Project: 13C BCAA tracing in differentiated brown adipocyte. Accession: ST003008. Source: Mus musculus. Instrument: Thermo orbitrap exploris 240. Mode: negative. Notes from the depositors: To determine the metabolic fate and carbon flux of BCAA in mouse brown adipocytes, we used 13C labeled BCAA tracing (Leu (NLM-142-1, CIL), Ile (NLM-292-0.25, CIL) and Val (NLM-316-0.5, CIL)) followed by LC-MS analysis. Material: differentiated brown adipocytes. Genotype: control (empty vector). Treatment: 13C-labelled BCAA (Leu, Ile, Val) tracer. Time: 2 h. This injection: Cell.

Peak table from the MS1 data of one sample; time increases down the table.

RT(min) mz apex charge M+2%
0.80 302.0567 6.8e4 - -
0.82 193.0345 7.9e5 - -
0.82 233.0529 2.5e5 - -
0.82 273.1109 1.8e5 - -
0.82 263.1290 1.5e5 - -
0.82 135.0602 1.2e5 - -
0.82 278.0122 1.2e5 - -
0.82 375.1437 1.1e5 - -
0.82 130.9573 1.0e5 - -
0.82 239.9703 9.8e4 - -
0.82 175.0683 8.5e4 - -
0.82 149.0245 7.5e4 - -
0.82 169.8338 7.2e4 - -
0.82 380.2551 7.0e4 - -
0.83 202.0734 7.3e5 - -
0.83 113.9914 3.5e5 - -
0.83 337.0239 2.0e5 - -
0.83 351.0991 1.4e5 - -
0.83 129.0307 1.3e5 - -
0.83 361.0320 1.2e5 - -
0.83 115.0401 6.9e4 - -
0.85 204.9244 1.2e5 - -
0.85 563.3899 1.1e5 - -
0.85 363.0289 7.2e4 - -
0.86 253.2174 6.6e5 1 -
0.86 129.0581 2.2e5 - -
0.86 211.0588 1.8e5 - -
0.86 209.0086 1.7e5 - -
0.86 352.2242 1.6e5 - -
0.86 413.2979 1.3e5 - -
0.86 305.0312 1.2e5 - -
0.86 219.0502 9.8e4 - -
0.88 195.0317 2.8e5 - -
0.88 236.0275 2.6e5 - -
0.88 378.1182 2.0e5 - -
0.88 451.2059 1.6e5 - -
0.88 277.0876 1.2e5 - -
0.88 213.0155 8.6e4 - -
0.88 130.0139 7.3e4 - -
0.88 303.0950 7.0e4 - -
0.89 106.0776 5.0e5 - -
0.89 241.2175 4.0e5 1 -
0.89 309.1151 3.2e5 - -
0.89 231.0638 2.8e5 - -
0.89 287.1210 2.8e5 - -
0.89 292.1378 2.2e5 - -
0.89 187.0423 1.6e5 - -
0.89 214.0333 1.2e5 - -
0.89 184.9382 1.0e5 - -
0.89 215.0381 9.4e4 - -
0.89 312.0940 9.2e4 - -
0.89 211.0055 7.7e4 - -
0.90 135.0829 5.5e5 - -
0.90 137.9407 2.2e5 - -
0.90 323.1898 9.6e4 - -
0.90 505.0819 8.8e4 - -
0.92 135.0711 7.6e5 1 -
0.92 202.0701 4.9e5 - -
0.92 131.0625 3.5e5 - -
0.92 213.1859 2.3e5 - -
0.92 71.0139 1.7e5 - -
0.92 457.3031 1.0e5 - -
0.92 216.9848 7.4e4 - -
0.93 206.9970 2.6e5 - -
0.93 89.0429 2.0e5 - -
0.93 135.0652 1.7e5 - -
0.93 135.0631 1.3e5 - -
0.93 135.0947 1.1e5 - -
0.93 507.0789 8.9e4 - -
0.93 201.0585 7.9e4 - -
0.93 84.0091 7.5e4 - -
0.93 290.9691 7.3e4 - -
0.93 119.9940 6.9e4 - -
0.95 112.9551 9.5e5 - -
0.95 135.9451 6.0e5 - -
0.95 203.0743 6.0e5 - -
0.95 112.0041 3.6e5 1 -
0.95 173.0721 1.7e5 - -
0.95 127.0038 1.6e5 - -
0.95 114.9947 1.5e5 - -
0.95 308.0625 9.7e4 - -
0.96 143.1078 9.7e5 - -
0.96 133.0692 3.6e5 - -
0.96 223.0612 3.6e5 - -
0.96 146.0247 3.3e5 - -
0.96 95.9523 2.6e5 - -
0.96 185.1547 2.5e5 - -
0.96 205.0718 2.1e5 - -
0.96 197.9330 1.5e5 - -
0.96 337.0069 1.2e5 - -
0.96 560.9547 1.1e5 - -
0.96 431.9942 1.1e5 - -
0.96 134.0920 1.0e5 - -
0.96 281.1339 1.0e5 - -
0.96 118.9926 8.3e4 - -
0.96 90.0827 7.4e4 - -
0.98 203.9625 3.8e5 - -
0.98 344.2187 3.1e5 - -
0.98 286.1241 2.9e5 - -
0.98 364.9875 2.6e5 - -
